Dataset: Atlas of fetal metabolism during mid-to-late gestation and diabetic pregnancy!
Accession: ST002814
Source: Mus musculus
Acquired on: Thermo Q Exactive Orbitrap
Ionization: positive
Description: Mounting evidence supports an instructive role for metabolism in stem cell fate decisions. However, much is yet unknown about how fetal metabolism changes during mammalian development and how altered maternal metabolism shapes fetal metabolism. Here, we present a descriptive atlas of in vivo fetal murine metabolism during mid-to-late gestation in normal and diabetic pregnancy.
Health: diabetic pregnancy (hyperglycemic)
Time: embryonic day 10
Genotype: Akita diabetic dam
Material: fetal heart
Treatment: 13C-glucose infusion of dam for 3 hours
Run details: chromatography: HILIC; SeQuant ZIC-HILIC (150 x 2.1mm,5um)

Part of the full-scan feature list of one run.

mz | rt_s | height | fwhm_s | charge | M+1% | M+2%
90.0436 | 444 | 6.6e4 | 22 | - | - | -
442.0524 | 444 | 6.5e4 | 16 | - | - | -
840.1422 | 444 | 5.8e4 | 16 | - | - | -
87.0793 | 444 | 5.4e4 | 22 | - | - | -
90.0445 | 444 | 5.2e4 | 25 | - | - | -
340.0843 | 444 | 3.8e4 | 16 | - | - | -
156.1031 | 444 | 3.7e4 | 66 | - | - | -
93.0755 | 444 | 3.3e4 | 16 | - | - | -
93.0559 | 444 | 3.0e4 | 19 | - | - | -
472.2649 | 444 | 2.4e4 | 16 | - | - | -
525.0445 | 444 | 2.2e4 | 25 | - | - | -
129.0661 | 447 | 2.5e5 | 22 | - | - | -
126.0372 | 447 | 2.4e5 | 25 | - | - | -
170.0578 | 447 | 2.0e5 | 25 | - | - | -
90.0645 | 447 | 1.6e5 | 19 | - | - | -
126.0610 | 447 | 1.2e5 | 13 | - | - | -
90.0789 | 447 | 8.6e4 | 19 | - | - | -
156.0702 | 447 | 8.2e4 | 41 | - | - | -
91.0526 | 447 | 7.9e4 | 22 | - | - | -
126.0130 | 447 | 7.1e4 | 19 | - | - | -
151.0892 | 447 | 6.4e4 | 9 | - | - | -
751.0941 | 447 | 4.7e4 | 19 | - | - | -
93.0417 | 447 | 2.9e4 | 19 | - | - | -
84.0450 | 450 | 2.9e5 | 10 | - | - | -
501.0664 | 450 | 2.3e5 | 25 | 1 | 10 | 26
127.0217 | 450 | 2.3e5 | 22 | - | - | -
393.0779 | 450 | 8.2e4 | 16 | - | - | -
217.1296 | 450 | 7.2e4 | 19 | - | - | -
876.1077 | 450 | 4.7e4 | 13 | - | - | -
110.0140 | 450 | 3.3e4 | 19 | - | - | -
225.1236 | 450 | 3.1e4 | 16 | - | - | -
82.0526 | 450 | 2.1e4 | 38 | - | - | -
126.0064 | 453 | 2.9e5 | 19 | - | - | -
610.0859 | 453 | 2.9e5 | 22 | 1 | 17 | 24
126.0271 | 453 | 2.3e5 | 22 | - | - | -
167.0487 | 453 | 2.1e5 | 25 | - | - | -
125.9844 | 453 | 2.1e5 | 19 | - | - | -
626.0814 | 453 | 2.0e5 | 25 | 1 | 17 | 22
735.1006 | 453 | 1.9e5 | 22 | 1 | 24 | 37
126.0392 | 453 | 1.9e5 | 25 | - | - | -
126.0262 | 453 | 1.8e5 | 25 | - | - | -
126.0170 | 453 | 1.7e5 | 16 | - | - | -
126.0591 | 453 | 1.5e5 | 25 | - | - | -
518.0928 | 453 | 1.2e5 | 22 | - | - | -
860.1155 | 453 | 1.1e5 | 19 | - | - | -
127.0193 | 453 | 1.1e5 | 22 | - | - | -
156.0550 | 453 | 9.6e4 | 35 | - | - | -
212.0631 | 453 | 9.2e4 | 54 | - | - | -
130.0335 | 453 | 7.7e4 | 19 | - | - | -
126.0042 | 453 | 7.6e4 | 22 | - | - | -
126.0285 | 453 | 7.4e4 | 22 | - | - | -
130.0108 | 453 | 6.2e4 | 25 | - | - | -
985.1279 | 453 | 5.7e4 | 19 | - | - | -
109.9967 | 453 | 5.4e4 | 19 | - | - | -
189.1235 | 453 | 4.8e4 | 29 | - | - | -
647.1348 | 453 | 4.1e4 | 19 | - | - | -
130.0881 | 453 | 3.9e4 | 19 | - | - | -
154.0444 | 453 | 3.2e4 | 102 | - | - | -
147.0438 | 453 | 3.1e4 | 22 | - | - | -
725.1961 | 453 | 3.1e4 | 25 | - | - | -
161.0923 | 453 | 2.9e4 | 13 | - | - | -
205.0861 | 453 | 2.4e4 | 34 | - | - | -
147.0690 | 456 | 2.4e5 | 28 | - | - | -
101.0715 | 456 | 1.9e5 | 22 | - | - | -
92.0171 | 456 | 1.8e5 | 22 | - | - | -
321.1151 | 456 | 1.7e5 | 31 | - | - | -
147.0647 | 456 | 1.5e5 | 28 | - | - | -
147.0669 | 456 | 1.2e5 | 25 | - | - | -
147.0914 | 456 | 1.1e5 | 13 | - | - | -
126.0419 | 456 | 1.0e5 | 16 | - | - | -
360.0564 | 456 | 9.7e4 | 25 | - | - | -
272.0911 | 456 | 9.2e4 | 19 | - | - | -
156.0833 | 456 | 8.3e4 | 34 | - | - | -
130.0553 | 456 | 6.8e4 | 19 | - | - | -
158.0812 | 456 | 6.0e4 | 91 | - | - | -
126.0325 | 456 | 4.4e4 | 19 | - | - | -
111.0751 | 456 | 4.1e4 | 50 | - | - | -
311.1237 | 456 | 3.8e4 | 25 | - | - | -
246.0223 | 456 | 3.4e4 | 25 | - | - | -
520.0864 | 456 | 3.1e4 | 19 | - | - | -
275.0900 | 456 | 3.0e4 | 22 | - | - | -
91.2873 | 456 | 3.0e4 | 38 | - | - | -
473.0853 | 456 | 3.0e4 | 16 | - | - | -
130.0705 | 456 | 2.8e4 | 16 | - | - | -
195.0883 | 456 | 2.5e4 | 38 | - | - | -
278.1249 | 459 | 2.7e5 | 29 | 1 | 22 | -
559.1586 | 459 | 2.0e5 | 25 | 1 | 22 | -
272.0800 | 459 | 1.9e5 | 25 | - | - | -
126.0082 | 459 | 1.6e5 | 22 | - | - | -
789.1314 | 459 | 1.5e5 | 22 | 1 | 28 | -
171.0767 | 459 | 1.2e5 | 25 | - | - | -
351.0805 | 459 | 9.8e4 | 22 | - | - | -
208.1183 | 459 | 9.6e4 | 29 | 1 | 25 | -
73.7903 | 459 | 9.5e4 | 16 | - | - | -
522.1213 | 459 | 9.0e4 | 22 | - | - | -
136.0615 | 459 | 8.5e4 | 22 | - | - | -
152.0935 | 459 | 8.0e4 | 28 | - | - | -
126.0019 | 459 | 7.7e4 | 25 | - | - | -
111.0269 | 459 | 6.9e4 | 16 | - | - | -
594.0903 | 459 | 6.4e4 | 19 | - | - | -
367.1506 | 459 | 6.3e4 | 16 | - | - | -
110.0407 | 459 | 6.2e4 | 22 | - | - | -
469.0761 | 459 | 6.2e4 | 22 | - | - | -
598.1001 | 459 | 6.1e4 | 19 | - | - | -
273.0834 | 459 | 6.0e4 | 22 | - | - | -
110.0158 | 459 | 5.3e4 | 16 | - | - | -
353.0871 | 459 | 5.2e4 | 19 | - | - | -
542.0689 | 459 | 5.2e4 | 16 | - | - | -
352.0840 | 459 | 4.9e4 | 13 | - | - | -
131.0473 | 459 | 4.6e4 | 19 | - | - | -
723.1136 | 459 | 4.4e4 | 22 | - | - | -
506.1261 | 459 | 3.2e4 | 13 | - | - | -
274.0866 | 459 | 3.0e4 | 28 | - | - | -
191.1111 | 459 | 2.8e4 | 19 | - | - | -
494.1400 | 459 | 2.7e4 | 16 | - | - | -
230.0448 | 459 | 2.6e4 | 25 | - | - | -
141.1137 | 459 | 2.4e4 | 25 | - | - | -
358.1643 | 463 | 3.0e5 | 29 | - | - | -
123.0557 | 463 | 1.2e5 | 25 | - | - | -
156.0977 | 463 | 1.0e5 | 44 | - | - | -
914.1456 | 463 | 7.5e4 | 22 | - | - | -
278.1000 | 463 | 6.5e4 | 22 | - | - | -
323.1452 | 463 | 6.4e4 | 22 | - | - | -
426.0476 | 463 | 6.0e4 | 29 | - | - | -
130.0896 | 463 | 5.3e4 | 22 | - | - | -
719.1049 | 463 | 4.6e4 | 16 | - | - | -
219.0403 | 463 | 4.3e4 | 19 | - | - | -
382.0386 | 463 | 4.3e4 | 22 | - | - | -
757.0820 | 463 | 4.1e4 | 25 | - | - | -
116.1074 | 463 | 3.9e4 | 25 | - | - | -
110.0577 | 463 | 3.6e4 | 19 | - | - | -
302.1462 | 463 | 3.6e4 | 34 | - | - | -
212.0551 | 463 | 3.4e4 | 34 | - | - | -
214.1382 | 463 | 2.8e4 | 22 | - | - | -
204.0869 | 463 | 2.3e4 | 25 | - | - | -
149.0235 | 466 | 2.1e5 | 32 | - | - | -
258.0757 | 466 | 1.3e5 | 25 | - | - | -
508.1053 | 466 | 7.5e4 | 19 | - | - | -
212.0869 | 466 | 6.3e4 | 19 | - | - | -
268.1028 | 466 | 6.2e4 | 25 | - | - | -
116.0347 | 466 | 5.8e4 | 19 | - | - | -
87.0560 | 466 | 5.1e4 | 22 | - | - | -
633.1192 | 466 | 4.3e4 | 22 | - | - | -
231.1342 | 466 | 4.1e4 | 15 | - | - | -
272.1719 | 466 | 3.6e4 | 22 | - | - | -
219.0473 | 466 | 3.2e4 | 28 | - | - | -
134.0580 | 466 | 3.2e4 | 22 | - | - | -
507.0537 | 466 | 2.9e4 | 13 | - | - | -
190.0502 | 466 | 2.8e4 | 12 | - | - | -
473.1202 | 469 | 1.8e5 | 19 | - | - | -
360.1506 | 469 | 1.5e5 | 66 | - | - | -
156.1285 | 469 | 9.2e4 | 31 | - | - | -
212.1308 | 469 | 8.7e4 | 38 | - | - | -
167.0341 | 469 | 8.6e4 | 19 | - | - | -
133.0440 | 469 | 3.6e4 | 22 | - | - | -
155.0703 | 469 | 2.2e4 | 12 | - | - | -
155.0428 | 472 | 1.7e5 | 19 | - | - | -
361.1831 | 472 | 1.4e5 | 22 | - | - | -
169.0585 | 472 | 1.2e5 | 25 | - | - | -
220.0818 | 472 | 1.2e5 | 31 | 1 | 22 | -
86.0607 | 472 | 6.1e4 | 27 | - | - | -
550.1613 | 472 | 5.9e4 | 12 | - | - | -
413.0897 | 472 | 4.7e4 | 15 | - | - | -
204.1345 | 472 | 4.5e4 | 12 | - | - | -
344.1487 | 472 | 4.4e4 | 19 | - | - | -
191.0916 | 472 | 3.6e4 | 12 | - | - | -
182.0452 | 472 | 3.4e4 | 16 | - | - | -
122.0816 | 472 | 3.1e4 | 15 | - | - | -
171.0171 | 472 | 2.5e4 | 12 | - | - | -
247.0928 | 472 | 2.3e4 | 15 | - | - | -
237.1964 | 472 | 1.8e4 | 12 | - | - | -
244.1657 | 472 | 1.3e4 | 15 | - | - | -
219.0978 | 475 | 2.0e5 | 18 | - | - | -
157.0742 | 475 | 1.4e5 | 56 | - | - | -
270.0643 | 475 | 1.1e5 | 37 | 1 | 23 | -
352.1019 | 475 | 9.6e4 | 19 | - | - | -
212.0851 | 475 | 9.1e4 | 32 | - | - | -
156.0249 | 475 | 8.4e4 | 69 | - | - | -
212.0601 | 475 | 8.3e4 | 94 | - | - | -
231.0648 | 475 | 8.1e4 | 16 | - | - | -
156.0717 | 475 | 7.6e4 | 15 | - | - | -
233.0770 | 475 | 7.6e4 | 15 | - | - | -
144.9824 | 475 | 7.3e4 | 336 | - | - | -
301.1431 | 475 | 7.3e4 | 18 | - | - | -
433.1062 | 475 | 7.0e4 | 16 | - | - | -
266.1236 | 475 | 6.3e4 | 27 | - | - | -
87.0447 | 475 | 6.0e4 | 16 | - | - | -
365.1059 | 475 | 5.7e4 | 18 | - | - | -
333.1772 | 475 | 4.3e4 | 13 | - | - | -
257.1532 | 475 | 3.1e4 | 16 | - | - | -
276.0846 | 475 | 2.9e4 | 40 | - | - | -
240.1427 | 475 | 2.9e4 | 19 | - | - | -
657.2748 | 475 | 2.7e4 | 15 | - | - | -
420.1286 | 475 | 2.6e4 | 13 | - | - | -
330.0731 | 478 | 2.6e5 | 18 | - | - | -
315.1586 | 478 | 1.9e5 | 18 | 1 | 18 | -
273.0753 | 478 | 1.1e5 | 21 | - | - | -
519.1793 | 478 | 1.1e5 | 15 | - | - | -
318.1300 | 478 | 1.0e5 | 21 | - | - | -
310.0569 | 478 | 7.4e4 | 21 | - | - | -
